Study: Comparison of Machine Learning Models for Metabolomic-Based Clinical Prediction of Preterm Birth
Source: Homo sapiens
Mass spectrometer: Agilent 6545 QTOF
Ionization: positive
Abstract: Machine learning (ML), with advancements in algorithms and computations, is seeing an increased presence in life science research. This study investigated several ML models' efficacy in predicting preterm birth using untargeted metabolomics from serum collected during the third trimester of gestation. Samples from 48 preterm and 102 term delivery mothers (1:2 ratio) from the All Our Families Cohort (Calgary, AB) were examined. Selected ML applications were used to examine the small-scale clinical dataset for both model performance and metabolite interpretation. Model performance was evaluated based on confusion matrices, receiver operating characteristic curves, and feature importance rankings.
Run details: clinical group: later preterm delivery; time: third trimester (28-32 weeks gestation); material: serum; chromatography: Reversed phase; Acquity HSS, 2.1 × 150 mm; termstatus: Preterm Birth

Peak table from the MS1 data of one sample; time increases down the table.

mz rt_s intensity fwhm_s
399.197 639 1.1e3 5
472.827 639 2.6e3 13
589.900 639 2.1e3 13
405.260 639 2.0e3 4
317.207 639 1.0e3 5
927.620 639 7.0e2 11
236.164 639 1.9e3 4
399.249 640 2.0e3 3
323.197 640 6.1e2 4
277.179 640 3.9e3 4
178.580 640 3.2e3 3
464.312 640 1.6e3 8
199.093 640 1.5e3 4
161.096 640 5.7e2 4
473.328 641 1.5e3 12
262.143 641 1.3e3 4
140.951 641 1.3e3 80
688.441 641 5.5e2 11
687.939 642 1.3e3 12
559.373 643 7.2e2 13
283.223 643 1.5e3 6
687.437 643 1.4e3 14
693.474 643 3.0e3 10
544.004 643 6.6e2 13
568.890 643 5.6e2 14
567.887 644 2.2e3 13
684.960 644 7.1e2 13
442.300 644 6.2e2 13
465.955 644 1.0e3 12
503.352 644 6.4e2 7
142.976 644 1.1e3 68
371.275 645 1.2e3 12
157.083 645 1.1e3 80
883.594 645 9.7e2 11
453.793 646 2.9e3 11
450.814 646 2.0e3 12
331.187 646 9.2e2 5
311.196 646 6.1e2 16
451.280 646 7.3e2 12
665.926 647 1.5e3 13
508.374 647 1.1e3 7
465.243 647 6.6e2 5
529.329 648 7.3e2 12
546.375 648 1.5e3 11
335.124 648 1.4e3 4
662.947 648 9.4e2 13
665.425 649 2.1e3 14
281.171 649 1.7e3 5
567.348 649 1.3e3 5
451.315 649 9.5e2 12
367.186 649 9.3e2 5
545.874 649 2.5e3 13
537.360 649 8.8e2 10
529.663 649 6.3e2 10
663.449 650 7.9e2 14
295.166 651 2.1e3 4
549.355 651 1.1e3 13
514.653 651 7.6e2 14
409.197 652 2.4e3 3
428.801 652 1.2e3 11
537.864 652 5.5e2 15
643.913 653 1.8e3 13
649.448 653 1.7e3 9
431.278 653 4.3e3 11
641.436 653 8.4e2 12
277.213 653 5.9e2 20
138.980 654 6.4e2 71
643.412 654 2.9e3 13
524.362 655 1.3e3 14
314.304 655 8.3e2 4
839.568 655 1.4e3 11
640.934 655 1.2e3 12
331.187 655 9.7e2 3
518.367 655 6.9e2 4
490.335 655 6.0e2 3
339.156 656 2.1e3 4
269.247 656 7.5e2 4
523.861 656 2.5e3 12
369.127 656 6.1e2 2
465.244 656 1.4e3 3
239.131 656 6.4e2 5
526.840 657 3.3e3 12
515.346 657 7.5e2 12
324.216 657 3.8e3 5
383.202 657 6.5e2 3
200.083 657 5.5e2 5
579.291 658 4.1e3 4
205.086 658 5.9e2 6
57.069 658 5.6e2 6
409.197 658 1.9e3 5
411.092 658 1.6e3 4
618.921 658 1.5e3 14
499.978 658 8.2e2 14
635.431 659 6.6e2 3
500.312 660 5.9e2 16
621.399 660 3.1e3 13
409.265 661 2.1e3 10
591.405 661 8.0e2 4
354.263 662 8.2e2 4
716.459 662 7.1e2 13
795.542 662 1.4e3 10
485.303 662 7.6e2 15
501.848 663 2.3e3 12
353.207 663 1.8e3 3
547.379 663 1.3e3 4
504.827 664 2.7e3 12
409.767 664 7.9e2 11
493.334 664 7.0e2 12
503.353 664 1.7e3 5
605.421 664 8.7e2 8
91.504 665 3.7e3 165
327.228 665 3.0e3 4
331.223 666 1.6e3 5
201.975 666 1.2e3 90
459.327 666 2.9e3 4
597.409 666 9.7e2 12
415.302 667 4.3e3 4
599.386 667 3.4e3 14
596.907 667 1.4e3 12
186.583 668 1.2e3 3
600.389 669 8.5e2 13
480.336 671 7.8e2 12
470.627 671 6.4e2 14
91.007 671 1.3e3 112
694.446 671 9.8e2 14
577.373 672 3.5e3 13
482.814 672 1.9e3 12
479.835 672 1.7e3 12
751.515 672 1.3e3 10
574.895 673 1.5e3 11
361.176 673 1.3e3 6
297.239 673 1.2e3 10
581.364 674 9.6e2 7
578.375 674 7.9e2 13
672.433 675 1.2e3 15
575.396 675 9.4e2 12
309.181 675 6.0e2 5
669.955 676 6.7e2 15
349.176 677 1.4e3 4
373.233 677 8.1e2 5
391.187 678 8.7e2 4
211.111 679 7.3e2 4
460.267 679 5.6e2 33
479.260 679 5.6e2 7
439.188 679 1.2e3 4
385.168 679 7.1e2 3
553.383 680 8.5e2 13
556.362 680 7.0e2 12
375.249 680 5.5e2 6
509.307 680 1.4e3 8
331.223 681 5.9e2 6
361.176 681 1.4e3 9
555.360 682 3.1e3 13
552.882 682 1.5e3 11
460.299 682 2.4e3 11
457.822 682 1.1e3 12
321.239 682 7.0e2 6
647.941 682 7.8e2 14
650.420 683 1.5e3 13
693.473 683 7.7e2 6
182.961 683 7.6e2 104
648.443 683 5.5e2 14
707.489 685 8.5e2 10
524.369 685 5.8e2 9
649.448 685 1.3e3 6
644.492 687 6.3e2 6
650.448 687 5.7e2 2
313.213 687 4.0e3 4
479.260 687 2.2e3 4
327.228 688 2.7e3 4
223.988 688 7.9e2 106
605.422 689 1.8e3 6
600.466 689 8.9e2 6
723.426 689 6.7e2 3
533.346 689 2.6e3 13
628.908 689 1.1e3 13
626.430 689 5.8e2 13
530.868 690 1.3e3 13
628.407 690 1.6e3 12
303.230 690 6.0e2 4
561.395 691 1.9e3 6
438.286 691 1.4e3 13
556.440 691 9.5e2 6
353.171 691 7.2e2 4
325.213 691 1.0e3 5
517.369 692 1.9e3 6
315.228 692 1.0e3 9
512.414 692 7.9e2 6
743.395 692 6.2e2 3
625.929 692 7.1e2 15
438.788 692 7.6e2 11
233.189 693 1.1e3 4
473.343 694 1.8e3 6
429.317 695 1.2e3 6
385.290 696 6.0e2 6
512.502 697 2.3e3 6
341.265 697 6.5e2 5
603.915 697 8.1e2 13
511.333 698 2.2e3 12
606.393 698 1.6e3 13
508.856 699 1.1e3 10
606.895 699 9.9e2 12
331.223 700 1.1e3 4
448.288 700 1.4e3 4
416.273 701 5.6e2 11
311.218 702 1.1e3 3
145.985 703 5.5e2 68
549.338 703 5.7e2 8
584.380 704 1.4e3 13
101.070 704 5.5e2 66
493.275 704 2.4e3 3
473.343 704 6.2e2 4
582.404 704 5.6e2 13
584.882 705 9.5e2 13
429.317 705 8.3e2 3
581.902 706 7.9e2 13
297.239 706 2.4e3 4
341.265 706 1.3e3 4
385.291 706 9.0e2 4
315.228 707 3.8e3 3
199.169 707 1.9e3 4
111.116 708 1.4e3 4
489.320 708 1.4e3 13
679.440 708 6.4e2 14
481.347 708 5.5e2 4
332.278 708 1.3e3 5
486.842 709 7.1e2 12
303.230 710 6.2e2 4
313.233 710 1.2e3 4
359.149 710 9.5e2 4
465.353 710 7.9e2 3
336.310 710 6.5e2 4
562.367 714 1.2e3 13
657.427 714 6.2e2 14
103.955 715 4.1e3 101
105.953 715 1.6e3 91
335.150 716 2.3e3 4
466.533 716 1.6e3 9
559.889 716 6.1e2 13
279.231 716 6.1e2 4
496.361 716 7.4e2 3
473.285 717 1.4e3 4
467.307 718 7.3e2 10
663.463 719 8.2e2 7
540.354 720 7.2e2 15
635.414 720 6.1e2 16
311.254 720 3.9e3 8
355.280 720 2.0e3 6
378.356 720 6.1e2 6
421.255 720 6.6e2 5
540.533 721 3.3e3 6
614.481 721 7.0e2 8
512.429 721 6.3e2 7
619.437 722 1.3e3 7
489.353 722 2.6e3 4
751.458 722 6.0e2 4
509.379 722 1.7e3 3
531.364 722 8.8e2 2
511.335 722 8.4e2 4
326.161 723 1.2e3 4
432.330 723 1.1e3 3
475.301 723 1.0e3 3
533.380 723 9.6e2 5
463.338 723 6.6e2 3
575.411 723 1.6e3 7
140.067 723 1.3e3 7
90.976 723 1.2e3 4
527.254 723 1.1e3 2
415.304 723 9.4e2 3
570.455 723 8.5e2 8
226.950 723 2.2e3 4
487.338 723 8.9e2 3
421.109 723 7.5e2 3
491.368 723 7.4e2 4
394.148 723 5.5e2 4
461.322 724 7.1e2 4
285.134 724 5.8e2 5
507.291 724 2.8e3 4
537.338 724 1.1e3 4
507.363 724 7.5e2 5
795.484 724 5.6e2 4
485.111 724 2.3e3 3
531.383 725 1.8e3 7
508.186 725 7.5e2 4
475.337 725 7.0e2 6
537.876 725 5.8e2 13
526.429 726 9.1e2 8
576.414 726 5.6e2 7
530.367 726 1.2e3 4
487.358 728 1.3e3 7
124.087 728 1.8e3 141
399.306 728 7.8e2 8
443.332 729 1.3e3 7
613.401 730 6.3e2 12
118.122 732 1.4e3 169
518.342 732 7.7e2 8
329.246 732 2.6e3 4
373.210 733 1.9e3 5
453.153 733 6.2e2 5
441.199 733 7.6e2 6
333.275 733 5.9e2 6
123.091 734 2.1e3 258
509.380 734 7.0e2 5
563.353 735 9.4e2 3
433.254 735 6.0e2 3
311.150 736 2.1e3 5
379.137 736 6.6e2 5
467.275 739 7.1e2 5
115.963 739 1.1e3 21
126.967 739 8.6e2 16
490.351 739 2.7e3 4
520.579 741 8.6e2 13
809.499 741 9.4e2 2
305.246 742 3.2e3 3
365.160 742 8.2e2 4
349.210 742 1.4e3 4
140.068 742 1.2e3 4
417.197 742 7.9e2 3
508.579 742 7.4e2 9
431.149 742 5.5e2 3
429.153 743 1.2e3 5
100.956 745 1.7e3 16
140.995 745 1.5e3 14
381.203 745 1.2e3 5
576.330 745 7.1e2 4
145.954 746 1.8e3 6
111.020 746 6.8e2 94
243.883 746 1.0e3 6
114.956 746 9.1e2 6
101.964 746 8.2e2 14
357.238 746 5.5e2 5
99.968 747 2.2e3 15
139.987 747 1.5e3 15
85.941 747 9.8e2 18
142.991 747 6.5e2 13
141.983 747 7.3e2 7
521.308 747 5.6e2 5
548.393 748 1.6e3 3
659.285 749 3.6e3 4
451.301 749 8.4e2 4
525.317 749 3.3e3 3
340.165 749 1.2e3 7
727.272 749 1.1e3 3
568.564 749 8.8e2 9
343.222 749 1.2e3 4
341.159 749 8.7e2 7
529.345 749 7.4e2 3
407.149 749 5.9e2 7
507.363 750 9.0e2 3
393.197 750 8.4e2 3
507.302 750 6.4e2 3
581.375 750 6.0e2 3
463.338 750 3.6e3 5
559.395 750 1.9e3 3
513.352 750 1.8e3 3
485.320 750 1.7e3 4
90.976 750 1.7e3 4
437.192 750 1.6e3 7
511.335 750 1.2e3 4
461.322 750 1.0e3 3
353.264 750 7.4e2 3
517.384 750 6.2e2 6
633.467 750 5.8e2 4
557.378 750 3.1e3 3
338.169 750 3.0e3 7
489.353 750 2.8e3 5
561.410 750 1.7e3 4
405.153 750 1.5e3 7
515.368 750 9.4e2 4
325.210 750 8.2e2 3
509.319 750 8.0e2 4
579.359 750 7.4e2 3
707.374 750 7.2e2 3
583.392 750 5.9e2 4
533.378 750 5.8e2 6
281.247 751 1.1e3 5
491.368 751 8.0e2 4
541.383 751 6.1e2 6
441.295 751 5.9e2 6
531.362 751 2.3e3 3
140.068 751 2.2e3 5
553.343 751 7.8e2 3
635.483 751 5.5e2 3
640.343 751 9.3e2 3
487.338 752 2.2e3 7
532.455 752 5.6e2 3
381.203 753 1.5e3 4
303.153 753 9.2e2 14
510.412 754 5.6e2 4
477.353 755 1.2e3 3
548.611 755 6.4e2 14
99.968 757 1.8e3 23
145.954 757 1.6e3 22
139.987 757 1.2e3 12
143.959 757 3.9e3 19
535.395 758 1.8e3 4
243.883 760 1.2e3 11
536.611 760 6.4e2 14
284.910 761 6.9e2 12
502.351 764 6.8e2 3
